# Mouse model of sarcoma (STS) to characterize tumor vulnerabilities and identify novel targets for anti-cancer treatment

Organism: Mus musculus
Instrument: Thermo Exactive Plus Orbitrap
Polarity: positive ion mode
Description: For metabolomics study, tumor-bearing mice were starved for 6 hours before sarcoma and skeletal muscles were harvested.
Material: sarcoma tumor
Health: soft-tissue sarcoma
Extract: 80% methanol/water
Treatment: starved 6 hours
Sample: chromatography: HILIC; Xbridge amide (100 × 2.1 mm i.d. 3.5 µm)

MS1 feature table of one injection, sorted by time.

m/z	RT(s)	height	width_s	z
95.060	492	1.3e5	12	-
263.147	492	1.2e5	14	-
157.074	492	1.2e5	14	-
285.156	492	9.8e4	5	-
131.118	492	8.3e4	14	-
180.087	492	6.3e4	8	-
157.097	492	5.9e4	13	-
383.116	492	5.4e4	5	-
187.001	492	4.7e4	27	-
222.001	492	4.4e4	19	-
243.074	492	4.0e4	15	-
298.097	492	3.8e4	10	-
578.416	492	3.3e4	14	-
134.117	492	3.2e4	10	-
205.127	492	2.7e4	12	-
173.104	492	2.6e4	10	-
97.040	492	2.6e4	11	-
195.003	492	2.4e4	10	-
148.004	492	2.4e4	13	-
782.568	492	2.3e4	14	-
175.108	492	2.2e4	10	-
100.095	492	2.2e4	15	-
213.016	492	2.1e4	14	-
120.966	492	2.0e4	14	-
211.119	492	2.0e4	13	-
192.069	492	1.9e4	8	-
191.041	492	1.9e4	6	-
178.059	494	2.1e5	12	-
266.124	494	1.6e5	8	-
213.098	494	1.6e5	6	-
288.203	494	1.3e5	9	-
136.931	494	9.4e4	22	-
310.177	494	9.2e4	8	-
141.084	494	8.4e4	6	-
122.081	494	5.5e4	13	-
174.058	494	4.8e4	13	-
125.000	494	4.5e4	13	-
112.051	494	4.1e4	15	-
185.071	494	3.8e4	11	-
113.107	494	3.4e4	18	-
286.140	494	3.0e4	6	-
172.072	494	2.8e4	8	-
370.053	494	2.7e4	14	-
288.119	494	2.5e4	9	-
450.019	494	2.4e4	14	-
110.075	494	2.3e4	6	-
115.095	494	2.3e4	13	-
208.133	494	2.2e4	10	-
247.177	494	1.9e4	10	-
144.039	494	1.9e4	10	-
87.079	494	1.8e4	9	-
270.101	495	4.2e5	7	1
149.024	495	1.7e5	65	-
167.049	495	1.0e5	26	-
127.123	495	6.9e4	18	-
117.102	495	5.6e4	13	-
150.089	495	5.6e4	8	-
329.158	495	4.7e4	10	-
140.069	495	3.9e4	12	-
154.942	495	3.8e4	12	-
74.071	495	3.7e4	11	-
758.569	495	3.3e4	18	-
145.076	495	3.3e4	14	-
346.197	495	3.1e4	8	-
178.036	495	3.1e4	14	-
166.055	495	2.9e4	11	-
88.022	495	2.6e4	14	-
85.076	495	2.6e4	13	-
253.130	495	2.6e4	10	-
96.044	495	2.5e4	19	-
367.139	495	2.4e4	8	-
152.022	495	2.4e4	10	-
141.139	495	2.2e4	10	-
127.026	495	2.1e4	14	-
147.064	495	2.1e4	10	-
128.101	495	1.8e4	14	-
158.013	496	3.3e5	14	-
206.056	496	3.0e5	14	1
309.130	496	2.0e5	8	1
152.048	496	1.2e5	14	-
82.014	496	1.1e5	23	-
252.108	496	9.2e4	7	-
179.991	496	8.7e4	19	-
259.104	496	8.4e4	7	-
160.046	496	6.9e4	10	-
315.143	496	6.6e4	10	-
203.007	496	6.3e4	16	-
204.087	496	5.7e4	10	-
195.968	496	5.3e4	19	-
128.082	496	5.0e4	14	-
184.067	496	4.9e4	9	-
143.039	496	4.8e4	13	-
574.320	496	4.2e4	5	-
154.045	496	3.9e4	13	-
301.151	496	3.7e4	7	-
171.006	496	3.2e4	13	-
249.064	496	3.1e4	9	-
222.029	496	3.0e4	9	-
354.285	496	3.0e4	15	-
262.051	496	2.9e4	9	-
